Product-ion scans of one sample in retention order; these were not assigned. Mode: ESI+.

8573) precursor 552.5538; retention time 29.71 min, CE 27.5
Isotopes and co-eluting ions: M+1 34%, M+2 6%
(492.498,100)
(492.429,5)
(151.152,2)
(119.958,2)

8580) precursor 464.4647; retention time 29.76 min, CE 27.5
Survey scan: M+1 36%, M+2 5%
(464.467,100)
(91.949,11)
(91.954,9)
(61.905,5)
(66.027,5)
(70.948,5)

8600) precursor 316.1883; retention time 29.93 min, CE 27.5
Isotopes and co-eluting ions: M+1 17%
(316.189,100)
(260.128,6)
(256.265,4)
(91.950,4)

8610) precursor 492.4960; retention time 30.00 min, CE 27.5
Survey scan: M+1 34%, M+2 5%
(492.498,100)
(91.951,16)
(391.822,8)
(265.260,7)
(263.309,6)

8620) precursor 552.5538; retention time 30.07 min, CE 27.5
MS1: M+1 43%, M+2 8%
(492.497,100)
(91.953,7)
(335.348,3)
(406.151,3)
(190.187,3)
(127.943,3)
(303.842,3)

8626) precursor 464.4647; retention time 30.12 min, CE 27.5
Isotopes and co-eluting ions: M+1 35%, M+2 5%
(464.467,100)
(91.952,15)
(105.139,7)
(86.042,6)
(77.098,6)
(151.993,6)
(257.110,6)

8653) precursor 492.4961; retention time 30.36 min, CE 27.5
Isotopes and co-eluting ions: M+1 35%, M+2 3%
(492.499,100)
(91.950,22)
(64.951,10)
(248.294,10)
(91.955,10)
(193.130,9)
(350.312,9)
(220.852,8)
(210.206,8)
(152.887,8)

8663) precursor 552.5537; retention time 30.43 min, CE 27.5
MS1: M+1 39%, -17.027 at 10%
(492.498,100)
(91.953,7)
(498.344,3)
(525.459,3)
(237.754,3)
(52.944,2)

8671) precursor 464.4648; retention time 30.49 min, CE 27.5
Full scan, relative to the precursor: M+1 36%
(464.467,100)
(91.954,8)
(91.949,6)
(431.962,6)
(245.130,5)
(146.970,4)
(153.998,4)

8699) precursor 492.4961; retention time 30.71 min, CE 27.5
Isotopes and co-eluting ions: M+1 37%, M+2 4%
(492.498,100)
(91.952,21)
(255.682,10)
(62.179,9)
(277.422,8)
(151.690,8)
(148.797,8)
(54.100,7)
(54.910,7)

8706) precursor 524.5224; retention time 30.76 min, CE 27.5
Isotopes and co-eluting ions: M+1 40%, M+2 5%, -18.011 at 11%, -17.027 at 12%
(464.466,100)
(91.950,3)
(368.780,2)
(405.835,2)
(409.906,2)
(75.011,2)
(493.070,2)
(206.878,2)
(387.017,2)
(117.892,2)
(464.521,1)

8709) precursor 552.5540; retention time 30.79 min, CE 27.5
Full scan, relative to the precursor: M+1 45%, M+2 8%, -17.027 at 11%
(492.497,100)
(174.989,3)
(194.800,3)
(286.092,3)
(108.024,2)
(111.874,2)
(66.921,2)
(55.064,2)

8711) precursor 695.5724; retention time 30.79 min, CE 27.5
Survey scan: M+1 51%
(91.953,100)
(327.230,68)
(350.158,36)
(393.080,34)
(78.915,25)

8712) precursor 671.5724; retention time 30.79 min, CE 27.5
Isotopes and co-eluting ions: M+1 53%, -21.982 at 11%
(671.576,100)
(303.229,87)
(91.950,82)
(508.015,53)
(265.168,45)
(64.965,42)
(53.993,40)
(112.859,39)

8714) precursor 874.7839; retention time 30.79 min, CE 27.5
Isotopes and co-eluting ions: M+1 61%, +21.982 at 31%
(91.952,100)
(372.178,39)
(536.427,34)
(622.426,33)
(265.190,32)
(70.915,27)
(69.921,23)

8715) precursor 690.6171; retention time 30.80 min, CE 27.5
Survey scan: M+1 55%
(91.952,100)
(384.876,30)
(462.711,29)
(395.763,28)
(369.345,27)
(72.988,26)
(56.021,22)
(63.961,20)

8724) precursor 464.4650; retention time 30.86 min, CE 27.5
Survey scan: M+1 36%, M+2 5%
(464.466,100)
(91.950,17)
(456.992,7)
(83.043,6)
(69.897,6)
(77.873,5)

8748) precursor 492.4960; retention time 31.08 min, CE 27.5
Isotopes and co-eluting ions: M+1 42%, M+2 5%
(492.498,100)
(91.951,20)
(74.894,7)
(244.853,7)
(53.060,6)
(58.941,5)

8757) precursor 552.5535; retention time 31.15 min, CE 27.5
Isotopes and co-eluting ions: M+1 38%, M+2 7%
(492.498,100)
(91.949,5)
(91.954,4)
(542.656,3)
(472.197,2)
(224.955,2)
(170.971,2)

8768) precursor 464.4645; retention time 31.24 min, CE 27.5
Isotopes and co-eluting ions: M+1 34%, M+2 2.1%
(464.466,100)
(91.954,10)
(296.192,6)
(198.188,5)
(125.867,5)
(254.969,5)
(161.068,5)
(169.221,5)

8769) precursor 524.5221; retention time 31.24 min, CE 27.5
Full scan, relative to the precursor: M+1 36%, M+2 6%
(464.466,100)
(200.039,2)
(79.875,2)
(111.043,2)
(83.885,2)
(86.111,2)

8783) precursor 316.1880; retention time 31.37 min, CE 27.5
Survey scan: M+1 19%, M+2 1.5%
(316.189,100)
(260.127,5)
(256.264,3)
(124.926,3)
(107.920,3)
(64.974,3)
(72.065,3)
(119.910,3)

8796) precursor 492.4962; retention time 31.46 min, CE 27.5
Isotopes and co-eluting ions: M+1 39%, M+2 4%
(492.498,100)
(91.953,9)
(91.948,7)
(147.064,5)
(82.924,5)

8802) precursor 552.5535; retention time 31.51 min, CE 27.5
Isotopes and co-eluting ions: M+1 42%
(492.498,100)
(91.950,6)
(363.761,3)
(167.053,3)
(145.936,2)
(267.709,2)
(175.097,2)
(457.334,2)

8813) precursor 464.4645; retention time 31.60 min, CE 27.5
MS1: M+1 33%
(464.466,100)
(91.950,10)
(138.075,4)
(337.854,4)
(106.922,4)
(58.011,3)

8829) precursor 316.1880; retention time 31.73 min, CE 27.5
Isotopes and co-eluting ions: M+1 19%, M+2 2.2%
(316.189,100)
(91.951,5)
(73.815,4)
(89.808,4)
(94.618,3)
(53.809,3)

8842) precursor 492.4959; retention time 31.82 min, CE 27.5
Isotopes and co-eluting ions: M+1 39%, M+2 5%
(492.498,100)
(91.952,14)
(191.054,6)
(67.907,5)

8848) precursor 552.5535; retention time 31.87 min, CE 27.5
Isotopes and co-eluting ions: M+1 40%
(492.498,100)
(91.950,6)
(429.701,3)
(378.258,2)
(173.901,2)
(147.092,2)
(327.855,2)
(50.080,2)
(428.325,2)

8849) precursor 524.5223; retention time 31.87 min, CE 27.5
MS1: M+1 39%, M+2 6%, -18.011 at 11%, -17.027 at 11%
(464.466,100)
(91.950,4)
(91.955,2)
(240.157,2)
(517.832,2)
(87.053,2)

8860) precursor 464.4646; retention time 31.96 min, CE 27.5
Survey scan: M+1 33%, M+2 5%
(464.465,100)
(91.950,10)
(170.209,5)
(176.889,5)
(138.967,5)
(105.871,5)
(94.959,4)

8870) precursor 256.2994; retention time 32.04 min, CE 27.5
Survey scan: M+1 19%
(256.301,100)
(60.081,1)

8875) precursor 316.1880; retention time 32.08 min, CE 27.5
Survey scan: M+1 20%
(316.189,100)
(256.265,7)
(91.951,5)
(244.145,4)
(260.128,4)
(52.942,3)

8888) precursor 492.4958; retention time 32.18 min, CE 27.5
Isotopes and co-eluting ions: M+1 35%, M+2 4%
(492.498,100)
(91.952,16)
(331.155,8)
(246.757,6)

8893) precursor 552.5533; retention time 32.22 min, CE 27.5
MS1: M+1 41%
(492.498,100)
(91.953,6)
(91.948,3)
(328.357,3)

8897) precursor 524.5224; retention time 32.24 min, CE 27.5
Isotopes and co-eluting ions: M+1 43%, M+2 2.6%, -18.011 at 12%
(464.466,100)
(91.954,3)
(91.948,2)
(149.017,2)
(169.989,2)
(96.108,2)

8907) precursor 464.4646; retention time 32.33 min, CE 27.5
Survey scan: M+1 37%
(464.467,100)
(91.953,8)
(123.863,4)
(428.950,4)
(82.983,4)
(107.888,4)
(203.257,4)
(183.944,4)

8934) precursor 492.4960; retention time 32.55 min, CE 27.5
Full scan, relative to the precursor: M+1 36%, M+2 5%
(492.497,100)
(91.954,9)
(91.949,9)
(277.881,6)
(299.942,6)
(96.921,5)

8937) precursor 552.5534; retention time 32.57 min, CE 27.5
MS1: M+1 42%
(492.497,100)
(91.952,4)
(311.871,3)
(289.879,2)
(114.151,2)
(184.899,2)
(65.975,2)
(353.032,2)
(108.961,2)

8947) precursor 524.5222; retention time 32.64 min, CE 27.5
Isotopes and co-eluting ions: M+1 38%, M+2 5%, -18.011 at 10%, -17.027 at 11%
(464.466,100)
(91.954,4)
(405.836,3)
(91.948,3)
(467.868,2)
(371.122,2)
(89.069,2)
(233.879,2)
(336.838,2)
(464.522,1)
(64.073,1)

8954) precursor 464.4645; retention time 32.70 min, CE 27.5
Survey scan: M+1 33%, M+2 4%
(464.466,100)
(91.951,17)
(267.281,6)
(363.964,5)

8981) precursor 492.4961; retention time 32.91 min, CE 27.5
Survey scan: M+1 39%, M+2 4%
(492.497,100)
(91.952,14)
(462.254,5)
(368.453,5)
(270.167,5)
(103.117,5)
(267.828,5)
(60.976,5)

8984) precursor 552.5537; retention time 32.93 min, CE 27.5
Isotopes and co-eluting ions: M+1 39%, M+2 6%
(492.498,100)
(91.953,3)
(121.987,2)
(125.876,2)
(120.858,2)
(114.967,2)
(63.092,2)

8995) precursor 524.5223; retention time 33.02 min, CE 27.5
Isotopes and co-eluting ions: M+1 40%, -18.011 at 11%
(464.466,100)
(91.952,5)
(146.062,2)
(150.158,2)
(399.691,2)
(423.851,2)
(224.807,2)
(374.274,2)
(96.930,2)
(88.919,2)
(290.827,2)
(51.000,1)

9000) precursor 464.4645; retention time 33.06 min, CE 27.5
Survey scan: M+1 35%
(464.466,100)
(91.954,9)
(91.949,5)
(300.079,5)
(64.025,4)
(93.881,3)
(54.983,3)

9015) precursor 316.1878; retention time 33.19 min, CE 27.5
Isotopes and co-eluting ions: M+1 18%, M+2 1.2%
(316.190,100)
(260.126,7)
(91.952,6)
(105.133,3)

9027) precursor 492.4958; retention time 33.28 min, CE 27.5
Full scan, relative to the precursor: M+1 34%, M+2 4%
(492.498,100)
(91.953,12)
(128.861,5)
(50.918,4)

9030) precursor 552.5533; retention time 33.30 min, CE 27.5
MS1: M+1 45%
(492.497,100)
(91.952,5)
(191.828,2)
(464.753,2)
(171.994,2)
(492.559,2)

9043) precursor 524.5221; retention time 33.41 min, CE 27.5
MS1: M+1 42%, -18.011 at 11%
(464.466,100)
(91.950,4)
(524.518,3)
(405.839,2)
(366.099,2)
(317.289,2)
(321.262,2)

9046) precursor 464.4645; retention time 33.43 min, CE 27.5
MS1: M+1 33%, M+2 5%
(464.466,100)
(91.952,13)
(245.118,5)
(422.491,5)
(294.686,5)
(138.072,4)
(142.124,4)

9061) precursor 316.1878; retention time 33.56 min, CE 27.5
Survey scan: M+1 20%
(316.189,100)
(256.264,7)
(91.953,6)
(285.959,4)
(191.054,3)
(231.947,3)
(77.914,3)
(53.012,2)

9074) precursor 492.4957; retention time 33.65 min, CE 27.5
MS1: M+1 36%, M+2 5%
(492.497,100)
(473.261,6)
(91.950,5)
(230.733,5)
(110.086,4)
(182.924,4)
(108.042,4)

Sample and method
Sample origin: Mus musculus
Instrument: Thermo Q Exactive Orbitrap
Medium: high-fat diet
Material: blood plasma
Treatment: vehicle
This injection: diet: HFD; chromatography: Reversed phase; Thermo Acclaim C30 (150 x 2.1mm,3um); sample source: Plasma
Data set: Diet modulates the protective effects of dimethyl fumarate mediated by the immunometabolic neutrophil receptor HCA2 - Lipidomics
